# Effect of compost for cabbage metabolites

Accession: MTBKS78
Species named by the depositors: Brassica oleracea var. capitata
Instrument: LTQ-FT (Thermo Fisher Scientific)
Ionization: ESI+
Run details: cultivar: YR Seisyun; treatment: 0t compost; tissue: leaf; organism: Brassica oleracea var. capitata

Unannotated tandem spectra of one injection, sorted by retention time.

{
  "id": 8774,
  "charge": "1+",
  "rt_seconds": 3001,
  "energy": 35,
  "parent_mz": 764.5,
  "mz": [747.3, 746.6, 745.5, 729.8, 729.0, 723.7, 679.4, 666.7, 652.6, 651.8, 634.3, 618.6, 601.8, 586.2, 585.4, 567.4, 539.3, 503.5, 502.5, 493.3, 489.3, 487.4, 475.6, 461.6, 433.4, 427.4, 335.2, 333.4, 305.0, 283.3],
  "rel": [7, 13, 9, 3, 9, 6, 4, 3, 6, 6, 4, 3, 3, 3, 100, 10, 2, 2, 2, 5, 3, 3, 7, 2, 3, 2, 14, 4, 2, 2]
}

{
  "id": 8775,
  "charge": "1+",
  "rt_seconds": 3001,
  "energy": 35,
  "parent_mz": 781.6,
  "mz": [764.6, 763.4, 762.4, 737.7, 723.6, 717.7, 705.4, 701.5, 692.7, 683.2, 671.2, 669.8, 669.2, 665.5, 646.6, 619.5, 607.3, 598.9, 598.0, 587.2, 586.3, 559.4, 553.3, 540.5, 532.6, 520.4, 519.1, 518.2, 514.3, 503.5, 502.4, 501.2, 500.4, 349.2, 337.6, 307.8],
  "rel": [14, 87, 6, 5, 17, 10, 13, 10, 6, 17, 6, 24, 28, 7, 8, 4, 9, 7, 17, 7, 11, 7, 16, 14, 16, 50, 20, 31, 12, 23, 100, 15, 57, 6, 8, 13]
}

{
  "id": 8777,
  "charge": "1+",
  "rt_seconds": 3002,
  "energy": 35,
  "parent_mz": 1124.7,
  "mz": [1106.6, 1105.7, 1096.6, 1095.5, 1066.6, 1065.6, 1038.6, 995.6, 994.6, 864.5],
  "rel": [24, 14, 4, 2, 100, 62, 4, 7, 5, 2]
}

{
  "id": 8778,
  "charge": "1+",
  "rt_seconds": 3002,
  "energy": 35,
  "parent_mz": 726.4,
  "mz": [709.6, 708.6, 707.6, 703.6, 698.1, 689.8, 689.0, 681.5, 680.4, 641.8, 631.4, 627.4, 626.1, 624.4, 622.4, 613.5, 609.1, 596.4, 577.9, 564.5, 561.4, 526.3, 518.5, 497.7, 486.6, 484.3, 475.3, 472.5, 434.4, 428.8, 423.1, 406.5, 371.6, 342.6, 311.3, 279.4],
  "rel": [10, 19, 100, 24, 13, 22, 6, 15, 23, 13, 14, 63, 5, 25, 11, 62, 35, 51, 8, 14, 6, 7, 15, 21, 5, 9, 7, 5, 11, 7, 6, 20, 13, 15, 9, 17]
}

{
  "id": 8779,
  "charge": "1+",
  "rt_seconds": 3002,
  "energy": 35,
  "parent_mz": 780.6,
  "mz": [728.1, 703.7, 675.7, 668.3, 663.2, 618.5, 597.5, 595.5, 587.9, 586.2, 582.5, 568.5, 563.5, 549.2, 520.3, 518.3, 502.3, 500.3, 443.1, 436.5, 433.1, 375.1, 373.0, 364.1, 350.9, 342.5, 313.6, 308.6, 297.4, 282.9, 234.1, 225.2],
  "rel": [22, 14, 9, 22, 13, 6, 3, 6, 4, 38, 15, 16, 19, 19, 76, 58, 65, 100, 11, 14, 21, 15, 14, 38, 8, 17, 3, 6, 4, 10, 10, 29]
}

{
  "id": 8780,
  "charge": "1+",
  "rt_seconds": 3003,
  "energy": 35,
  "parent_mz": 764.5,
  "mz": [746.3, 729.8, 729.1, 720.4, 719.5, 711.1, 706.4, 705.7, 686.2, 669.4, 666.3, 652.5, 651.5, 633.9, 622.6, 618.0, 604.5, 602.1, 585.4, 567.5, 497.3, 496.4, 484.2, 473.4, 333.4, 231.2],
  "rel": [10, 3, 7, 3, 2, 4, 7, 3, 5, 3, 3, 23, 9, 4, 2, 3, 2, 3, 100, 8, 4, 3, 3, 3, 3, 3]
}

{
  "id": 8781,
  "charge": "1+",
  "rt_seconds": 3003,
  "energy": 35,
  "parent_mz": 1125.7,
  "mz": [1107.7, 1106.6, 1097.7, 1096.8, 1067.7, 1066.8, 1066.0, 1039.6, 1038.7, 996.6, 995.5, 864.6],
  "rel": [30, 12, 4, 2, 100, 73, 10, 4, 2, 8, 6, 2]
}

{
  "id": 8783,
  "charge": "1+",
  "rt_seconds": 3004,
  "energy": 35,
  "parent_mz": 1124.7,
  "mz": [1106.7, 1105.7, 1096.7, 1095.6, 1066.7, 1065.7, 1038.7, 1037.7, 995.7, 994.6, 863.5],
  "rel": [23, 18, 4, 2, 100, 70, 4, 2, 6, 6, 2]
}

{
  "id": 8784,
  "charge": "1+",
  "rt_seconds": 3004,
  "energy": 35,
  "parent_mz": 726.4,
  "mz": [708.1, 697.7, 695.3, 666.3, 634.4, 627.5, 622.4, 615.0, 613.4, 612.6, 596.2, 593.1, 526.5, 513.3, 499.7, 463.4, 461.5, 443.4, 430.1, 429.2, 396.5, 383.3, 371.3, 366.3, 334.0, 309.0, 247.2],
  "rel": [69, 27, 24, 50, 51, 100, 7, 27, 42, 26, 59, 14, 32, 15, 23, 63, 10, 6, 11, 11, 12, 30, 25, 10, 26, 6, 9]
}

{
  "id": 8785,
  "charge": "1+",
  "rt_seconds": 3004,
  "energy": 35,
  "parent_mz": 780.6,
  "mz": [763.2, 761.7, 731.3, 721.8, 716.0, 709.2, 697.5, 668.5, 667.4, 663.5, 641.7, 618.5, 598.5, 597.3, 595.4, 587.2, 572.6, 568.5, 553.7, 520.3, 518.8, 518.2, 515.5, 502.4, 500.4, 494.8, 445.8, 387.0, 381.7, 371.1, 358.1, 338.3, 282.9, 267.1, 262.3],
  "rel": [19, 15, 9, 5, 6, 28, 49, 32, 10, 38, 24, 12, 13, 26, 3, 35, 9, 13, 17, 71, 16, 26, 11, 100, 66, 12, 7, 6, 18, 29, 3, 2, 5, 8, 20]
}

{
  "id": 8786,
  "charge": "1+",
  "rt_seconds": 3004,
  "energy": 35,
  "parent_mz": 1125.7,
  "mz": [1107.7, 1106.6, 1097.8, 1067.6, 1066.6, 1039.6, 996.6, 995.7, 864.5],
  "rel": [26, 12, 3, 100, 53, 4, 5, 4, 2]
}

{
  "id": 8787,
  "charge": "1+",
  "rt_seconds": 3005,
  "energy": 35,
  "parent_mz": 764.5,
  "mz": [747.5, 746.3, 745.4, 737.6, 732.9, 729.5, 728.4, 720.8, 707.5, 705.7, 696.6, 670.2, 652.4, 625.3, 624.4, 622.3, 610.5, 602.7, 585.5, 567.5, 539.4, 529.7, 527.5, 505.7, 501.9, 475.2, 471.6, 470.4, 459.5, 454.2, 441.5, 421.1, 405.2, 335.3, 279.1, 233.4],
  "rel": [3, 20, 7, 3, 3, 15, 4, 3, 4, 6, 3, 3, 12, 3, 3, 3, 4, 3, 100, 10, 3, 3, 3, 3, 6, 3, 4, 4, 4, 6, 5, 5, 4, 6, 3, 5]
}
